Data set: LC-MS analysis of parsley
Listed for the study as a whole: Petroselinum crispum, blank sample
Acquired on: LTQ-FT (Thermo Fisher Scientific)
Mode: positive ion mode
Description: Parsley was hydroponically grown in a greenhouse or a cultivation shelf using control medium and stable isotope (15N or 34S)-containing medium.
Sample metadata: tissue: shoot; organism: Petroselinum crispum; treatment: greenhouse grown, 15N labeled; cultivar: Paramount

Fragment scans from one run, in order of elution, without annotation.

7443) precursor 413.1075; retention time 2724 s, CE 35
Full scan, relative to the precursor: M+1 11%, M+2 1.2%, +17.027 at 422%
| m/z | rel. int. |
|---|---|
| 182.080 | 11 |
| 195.066 | 13 |
| 207.152 | 25 |
| 231.098 | 20 |
| 243.254 | 13 |
| 255.122 | 13 |
| 259.224 | 65 |
| 267.867 | 8 |
| 278.096 | 22 |
| 302.830 | 15 |
| 305.111 | 30 |
| 315.286 | 19 |
| 327.133 | 21 |
| 339.966 | 43 |
| 366.454 | 27 |
| 368.214 | 36 |
| 371.255 | 19 |
| 377.050 | 20 |
| 381.945 | 7 |
| 384.361 | 30 |
| 395.053 | 100 |
| 396.109 | 17 |

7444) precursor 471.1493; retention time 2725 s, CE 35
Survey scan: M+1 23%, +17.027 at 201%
| m/z | rel. int. |
|---|---|
| 179.069 | 12 |
| 205.077 | 45 |
| 207.116 | 4 |
| 223.166 | 100 |
| 255.051 | 6 |
| 289.033 | 7 |
| 295.104 | 6 |
| 305.287 | 8 |
| 309.258 | 8 |
| 317.053 | 4 |
| 347.209 | 18 |
| 355.402 | 4 |
| 380.223 | 6 |
| 385.285 | 19 |
| 389.194 | 18 |
| 416.484 | 5 |
| 425.262 | 5 |
| 427.206 | 69 |
| 435.344 | 15 |
| 441.328 | 5 |
| 452.763 | 24 |
| 453.411 | 36 |

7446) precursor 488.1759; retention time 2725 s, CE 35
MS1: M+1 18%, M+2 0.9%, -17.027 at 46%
| m/z | rel. int. |
|---|---|
| 144.836 | 5 |
| 147.039 | 6 |
| 162.887 | 14 |
| 191.129 | 6 |
| 234.968 | 13 |
| 270.879 | 10 |
| 278.979 | 10 |
| 289.010 | 50 |
| 306.876 | 100 |
| 322.836 | 7 |
| 324.101 | 5 |
| 402.079 | 5 |
| 440.935 | 16 |
| 452.862 | 5 |
| 469.410 | 41 |

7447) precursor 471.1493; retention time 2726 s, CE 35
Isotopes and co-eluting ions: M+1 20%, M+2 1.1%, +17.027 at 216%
| m/z | rel. int. |
|---|---|
| 147.180 | 4 |
| 163.114 | 6 |
| 205.113 | 18 |
| 223.003 | 100 |
| 271.321 | 5 |
| 305.144 | 8 |
| 309.257 | 5 |
| 398.882 | 6 |
| 427.190 | 35 |
| 443.290 | 6 |
| 453.196 | 33 |

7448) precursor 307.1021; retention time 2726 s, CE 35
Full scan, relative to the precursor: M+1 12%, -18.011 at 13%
| m/z | rel. int. |
|---|---|
| 108.976 | 8 |
| 127.007 | 40 |
| 145.031 | 9 |
| 163.020 | 5 |
| 186.961 | 21 |
| 204.979 | 100 |
| 270.924 | 25 |
| 289.118 | 75 |

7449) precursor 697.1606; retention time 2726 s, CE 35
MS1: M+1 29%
| m/z | rel. int. |
|---|---|
| 302.112 | 5 |
| 317.143 | 100 |
| 479.051 | 4 |
| 565.181 | 41 |
| 611.064 | 7 |

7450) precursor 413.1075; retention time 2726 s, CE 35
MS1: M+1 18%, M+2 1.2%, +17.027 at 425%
| m/z | rel. int. |
|---|---|
| 159.164 | 9 |
| 173.146 | 5 |
| 215.233 | 6 |
| 217.215 | 7 |
| 219.058 | 8 |
| 226.190 | 9 |
| 233.073 | 9 |
| 247.215 | 11 |
| 267.005 | 8 |
| 300.980 | 11 |
| 309.166 | 10 |
| 313.280 | 15 |
| 342.187 | 26 |
| 354.846 | 18 |
| 366.030 | 10 |
| 369.269 | 12 |
| 383.193 | 21 |
| 394.259 | 8 |
| 395.230 | 100 |
| 399.160 | 31 |

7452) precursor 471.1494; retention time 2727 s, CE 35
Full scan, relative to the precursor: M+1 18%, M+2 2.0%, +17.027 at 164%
| m/z | rel. int. |
|---|---|
| 144.956 | 4 |
| 163.031 | 5 |
| 187.150 | 5 |
| 205.093 | 26 |
| 223.101 | 100 |
| 260.750 | 6 |
| 287.243 | 4 |
| 289.108 | 6 |
| 301.059 | 4 |
| 306.232 | 4 |
| 336.961 | 4 |
| 341.129 | 5 |
| 367.145 | 6 |
| 427.237 | 54 |
| 435.346 | 5 |
| 453.256 | 50 |

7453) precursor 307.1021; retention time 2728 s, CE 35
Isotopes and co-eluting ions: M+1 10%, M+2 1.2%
| m/z | rel. int. |
|---|---|
| 108.993 | 7 |
| 126.954 | 54 |
| 144.978 | 9 |
| 163.029 | 7 |
| 186.915 | 27 |
| 205.062 | 100 |
| 271.002 | 19 |
| 288.962 | 71 |

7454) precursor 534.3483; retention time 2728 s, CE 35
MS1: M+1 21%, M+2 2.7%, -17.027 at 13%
| m/z | rel. int. |
|---|---|
| 517.138 | 100 |

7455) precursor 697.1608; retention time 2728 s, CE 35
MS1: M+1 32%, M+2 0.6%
| m/z | rel. int. |
|---|---|
| 302.112 | 5 |
| 317.089 | 100 |
| 479.115 | 5 |
| 521.103 | 5 |
| 565.055 | 40 |
| 611.002 | 8 |

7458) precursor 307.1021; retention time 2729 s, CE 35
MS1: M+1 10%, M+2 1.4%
| m/z | rel. int. |
|---|---|
| 108.900 | 5 |
| 126.904 | 46 |
| 144.914 | 10 |
| 163.033 | 5 |
| 187.038 | 26 |
| 204.940 | 100 |
| 270.948 | 19 |
| 289.183 | 51 |

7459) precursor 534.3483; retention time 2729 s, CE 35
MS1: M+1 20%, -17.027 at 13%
| m/z | rel. int. |
|---|---|
| 517.133 | 100 |

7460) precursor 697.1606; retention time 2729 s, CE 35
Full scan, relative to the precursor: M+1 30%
| m/z | rel. int. |
|---|---|
| 302.174 | 5 |
| 317.114 | 100 |
| 479.110 | 5 |
| 565.053 | 41 |
| 611.190 | 7 |

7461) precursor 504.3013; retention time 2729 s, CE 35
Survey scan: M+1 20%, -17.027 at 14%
| m/z | rel. int. |
|---|---|
| 147.011 | 5 |
| 190.976 | 9 |
| 235.012 | 11 |
| 279.056 | 10 |
| 322.973 | 8 |
| 367.006 | 6 |
| 441.161 | 14 |
| 487.159 | 100 |

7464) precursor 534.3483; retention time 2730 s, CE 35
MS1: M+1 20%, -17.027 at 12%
| m/z | rel. int. |
|---|---|
| 517.136 | 100 |

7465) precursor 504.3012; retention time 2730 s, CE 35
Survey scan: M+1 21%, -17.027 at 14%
| m/z | rel. int. |
|---|---|
| 147.063 | 5 |
| 190.975 | 7 |
| 234.912 | 13 |
| 279.113 | 11 |
| 322.999 | 10 |
| 367.092 | 8 |
| 385.205 | 4 |
| 441.059 | 13 |
| 487.092 | 100 |

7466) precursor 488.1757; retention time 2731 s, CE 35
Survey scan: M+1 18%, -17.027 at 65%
| m/z | rel. int. |
|---|---|
| 167.160 | 15 |
| 249.215 | 13 |
| 252.090 | 15 |
| 271.048 | 14 |
| 289.139 | 21 |
| 301.052 | 11 |
| 309.261 | 12 |
| 313.379 | 25 |
| 327.025 | 77 |
| 335.209 | 18 |
| 338.135 | 27 |
| 364.980 | 24 |
| 375.036 | 12 |
| 384.418 | 17 |
| 397.166 | 11 |
| 399.814 | 13 |
| 402.951 | 60 |
| 429.359 | 15 |
| 439.016 | 30 |
| 440.959 | 16 |
| 442.845 | 18 |
| 445.134 | 24 |
| 457.007 | 49 |
| 459.517 | 38 |
| 461.501 | 26 |
| 471.043 | 70 |
| 471.730 | 100 |
| 479.161 | 16 |

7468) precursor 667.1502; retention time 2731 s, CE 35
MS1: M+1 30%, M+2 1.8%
| m/z | rel. int. |
|---|---|
| 287.081 | 100 |
| 449.080 | 5 |
| 535.106 | 58 |
| 581.135 | 5 |

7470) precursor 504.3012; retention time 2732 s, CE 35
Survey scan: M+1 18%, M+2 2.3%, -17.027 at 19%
| m/z | rel. int. |
|---|---|
| 147.068 | 7 |
| 190.885 | 9 |
| 234.993 | 13 |
| 279.042 | 10 |
| 323.042 | 13 |
| 367.036 | 6 |
| 441.078 | 15 |
| 487.117 | 100 |

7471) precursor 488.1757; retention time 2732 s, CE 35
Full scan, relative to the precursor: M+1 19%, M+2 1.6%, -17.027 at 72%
| m/z | rel. int. |
|---|---|
| 146.956 | 10 |
| 187.169 | 7 |
| 235.147 | 7 |
| 245.125 | 11 |
| 290.005 | 11 |
| 296.324 | 6 |
| 299.250 | 6 |
| 307.257 | 13 |
| 307.874 | 15 |
| 316.914 | 16 |
| 323.077 | 7 |
| 325.292 | 10 |
| 327.148 | 25 |
| 341.192 | 7 |
| 347.423 | 10 |
| 351.335 | 6 |
| 368.953 | 6 |
| 397.256 | 7 |
| 401.183 | 8 |
| 403.301 | 8 |
| 411.194 | 6 |
| 412.995 | 5 |
| 421.419 | 15 |
| 425.069 | 5 |
| 442.975 | 13 |
| 459.324 | 14 |
| 471.358 | 100 |
| 474.408 | 12 |

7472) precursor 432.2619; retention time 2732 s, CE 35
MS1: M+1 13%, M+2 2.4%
| m/z | rel. int. |
|---|---|
| 271.075 | 16 |
| 397.198 | 14 |
| 398.023 | 100 |
| 415.168 | 5 |

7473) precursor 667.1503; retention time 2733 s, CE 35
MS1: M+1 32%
| m/z | rel. int. |
|---|---|
| 287.083 | 100 |
| 449.046 | 5 |
| 535.094 | 59 |
| 581.073 | 5 |

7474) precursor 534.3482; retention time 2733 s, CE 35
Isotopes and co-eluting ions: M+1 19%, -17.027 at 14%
| m/z | rel. int. |
|---|---|
| 287.109 | 27 |
| 449.170 | 5 |
| 517.436 | 29 |
| 518.201 | 100 |

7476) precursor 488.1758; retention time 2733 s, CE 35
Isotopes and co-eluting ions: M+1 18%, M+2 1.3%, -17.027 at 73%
| m/z | rel. int. |
|---|---|
| 163.076 | 9 |
| 164.134 | 7 |
| 213.086 | 5 |
| 234.927 | 5 |
| 288.186 | 10 |
| 306.809 | 18 |
| 307.879 | 4 |
| 309.207 | 9 |
| 318.879 | 10 |
| 341.408 | 4 |
| 345.043 | 11 |
| 358.125 | 15 |
| 378.338 | 5 |
| 429.309 | 10 |
| 441.270 | 33 |
| 443.119 | 19 |
| 445.315 | 17 |
| 459.099 | 31 |
| 461.132 | 7 |
| 462.404 | 6 |
| 471.357 | 100 |
| 479.748 | 12 |
| 480.478 | 26 |

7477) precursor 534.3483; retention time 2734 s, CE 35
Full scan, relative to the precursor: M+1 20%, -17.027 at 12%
| m/z | rel. int. |
|---|---|
| 287.089 | 22 |
| 517.183 | 100 |
| 518.182 | 86 |

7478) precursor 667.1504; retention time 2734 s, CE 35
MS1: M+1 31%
| m/z | rel. int. |
|---|---|
| 287.089 | 100 |
| 449.175 | 5 |
| 535.103 | 56 |
| 581.007 | 5 |

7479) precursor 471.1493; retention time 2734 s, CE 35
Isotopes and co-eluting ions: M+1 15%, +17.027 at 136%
| m/z | rel. int. |
|---|---|
| 162.095 | 41 |
| 206.155 | 49 |
| 288.955 | 66 |
| 399.090 | 29 |
| 399.845 | 41 |
| 410.192 | 32 |
| 441.866 | 46 |
| 443.138 | 52 |
| 444.930 | 60 |
| 453.465 | 35 |
| 454.260 | 100 |

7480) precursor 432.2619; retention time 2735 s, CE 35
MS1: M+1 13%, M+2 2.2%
| m/z | rel. int. |
|---|---|
| 271.190 | 15 |
| 397.079 | 15 |
| 398.033 | 100 |

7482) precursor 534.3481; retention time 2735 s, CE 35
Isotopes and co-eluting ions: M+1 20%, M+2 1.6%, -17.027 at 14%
| m/z | rel. int. |
|---|---|
| 287.115 | 19 |
| 449.079 | 5 |
| 517.247 | 44 |
| 518.157 | 100 |
